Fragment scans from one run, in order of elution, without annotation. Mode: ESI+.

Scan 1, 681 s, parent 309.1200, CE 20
84.045|25
97.028|58
130.051|64
225.087|28
273.108|100
291.119|56

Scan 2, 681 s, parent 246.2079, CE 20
88.076|24
246.206|100

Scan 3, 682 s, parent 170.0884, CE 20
83.061|12
96.069|19
109.077|18
124.087|100
170.092|16

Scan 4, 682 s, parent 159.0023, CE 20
98.975|100

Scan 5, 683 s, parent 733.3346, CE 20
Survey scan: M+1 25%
733.332|100
733.831|65

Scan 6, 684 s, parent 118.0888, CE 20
118.087|100

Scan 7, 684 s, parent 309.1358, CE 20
97.029|46
130.050|62
208.061|26
225.089|22
273.107|100
291.116|45

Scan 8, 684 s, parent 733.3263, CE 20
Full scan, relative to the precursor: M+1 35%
733.334|100

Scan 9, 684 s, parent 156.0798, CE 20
98.975|100
110.071|82

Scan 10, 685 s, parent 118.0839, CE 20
118.087|100

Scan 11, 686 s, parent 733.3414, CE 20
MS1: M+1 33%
733.336|100

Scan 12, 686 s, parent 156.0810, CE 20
98.975|50
110.072|100

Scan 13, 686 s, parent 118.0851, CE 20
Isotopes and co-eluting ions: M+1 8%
118.087|100

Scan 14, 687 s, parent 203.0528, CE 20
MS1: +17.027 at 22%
119.018|100

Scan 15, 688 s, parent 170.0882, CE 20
83.061|27
96.068|34
109.075|26
124.088|100

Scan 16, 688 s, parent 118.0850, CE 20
72.081|28
118.086|100

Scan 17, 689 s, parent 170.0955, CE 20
83.061|12
96.068|24
109.076|22
124.088|100
170.093|20

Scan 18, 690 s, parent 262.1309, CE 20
98.976|100
119.021|97
159.050|69

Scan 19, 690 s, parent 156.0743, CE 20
83.060|22
98.976|34
110.072|100

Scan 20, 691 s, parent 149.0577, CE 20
84.044|100

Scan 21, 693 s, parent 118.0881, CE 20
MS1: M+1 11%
118.086|100

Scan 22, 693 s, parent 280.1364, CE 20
98.975|36
216.121|40
262.128|100

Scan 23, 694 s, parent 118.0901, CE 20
118.087|100

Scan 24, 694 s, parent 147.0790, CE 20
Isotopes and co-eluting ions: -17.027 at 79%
84.045|100

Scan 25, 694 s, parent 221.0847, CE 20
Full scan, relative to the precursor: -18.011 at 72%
98.975|100

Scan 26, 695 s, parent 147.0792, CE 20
84.044|100

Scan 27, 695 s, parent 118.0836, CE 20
118.087|100

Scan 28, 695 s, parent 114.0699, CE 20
70.066|100

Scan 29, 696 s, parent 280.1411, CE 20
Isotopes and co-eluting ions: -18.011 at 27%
98.976|83
244.120|53
262.129|100

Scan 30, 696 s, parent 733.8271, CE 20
733.329|100

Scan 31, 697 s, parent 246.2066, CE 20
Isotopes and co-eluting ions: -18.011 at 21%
246.207|100

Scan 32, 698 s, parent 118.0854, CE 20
118.087|100

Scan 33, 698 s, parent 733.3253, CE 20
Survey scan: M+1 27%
733.331|100

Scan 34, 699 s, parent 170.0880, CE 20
83.060|33
96.068|53
97.075|16
109.076|15
124.087|100

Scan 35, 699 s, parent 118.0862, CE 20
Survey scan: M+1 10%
72.081|34
118.087|100

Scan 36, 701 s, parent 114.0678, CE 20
70.065|100

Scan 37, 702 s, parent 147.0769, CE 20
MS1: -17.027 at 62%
84.045|100

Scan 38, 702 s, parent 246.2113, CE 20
88.075|100

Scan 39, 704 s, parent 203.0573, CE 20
85.027|100
101.008|84
119.019|78

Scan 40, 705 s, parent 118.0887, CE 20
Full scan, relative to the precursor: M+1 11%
72.081|27
118.087|100

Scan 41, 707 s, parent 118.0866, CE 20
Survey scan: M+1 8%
118.086|100

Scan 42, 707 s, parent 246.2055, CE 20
88.076|22
246.206|100

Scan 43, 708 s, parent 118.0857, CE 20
118.087|100

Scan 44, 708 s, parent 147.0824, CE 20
84.045|100

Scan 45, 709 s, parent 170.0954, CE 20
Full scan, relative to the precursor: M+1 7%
83.060|17
96.068|36
97.076|10
109.076|31
124.088|100
126.105|10
170.092|24

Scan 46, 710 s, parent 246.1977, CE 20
88.076|100

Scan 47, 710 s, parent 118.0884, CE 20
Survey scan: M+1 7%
118.087|100

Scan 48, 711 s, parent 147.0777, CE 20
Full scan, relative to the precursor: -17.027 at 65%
84.045|100

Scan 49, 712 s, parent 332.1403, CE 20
332.140|100

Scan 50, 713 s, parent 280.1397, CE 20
98.976|100

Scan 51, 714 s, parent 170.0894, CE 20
83.061|17
95.061|15
96.068|61
97.077|14
109.076|35
124.088|100
126.104|14
170.093|36

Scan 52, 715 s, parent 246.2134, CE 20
88.075|100

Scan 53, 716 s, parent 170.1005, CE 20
83.061|15
95.060|11
96.069|54
109.076|20
124.088|100

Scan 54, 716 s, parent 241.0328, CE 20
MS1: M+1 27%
74.023|100
120.012|94
151.984|56

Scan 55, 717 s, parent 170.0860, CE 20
83.060|20
95.060|12
96.069|58
97.077|17
109.077|32
124.088|100
125.093|10
126.104|12

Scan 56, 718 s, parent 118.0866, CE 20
72.081|27
118.087|100

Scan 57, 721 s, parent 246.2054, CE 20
88.076|25
246.206|100

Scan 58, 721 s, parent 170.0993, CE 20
83.061|18
95.061|30
96.068|73
97.076|18
109.076|48
124.087|100

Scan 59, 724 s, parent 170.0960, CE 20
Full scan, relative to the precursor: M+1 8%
83.060|28
95.061|28
96.069|91
97.075|22
109.077|38
124.087|100
170.093|40

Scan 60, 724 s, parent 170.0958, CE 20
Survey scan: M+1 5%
83.060|22
95.060|28
96.068|62
97.075|19
109.077|33
124.088|100
126.102|14
170.093|39

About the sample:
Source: Homo sapiens
MS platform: Bruker Impact II QqTOF
Material: serum
Method: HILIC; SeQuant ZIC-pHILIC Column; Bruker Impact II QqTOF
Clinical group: compensated NAFLD-related cirrhosis
Run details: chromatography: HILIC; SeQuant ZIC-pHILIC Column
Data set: Cirrhosis-related metabolomics study
Accession: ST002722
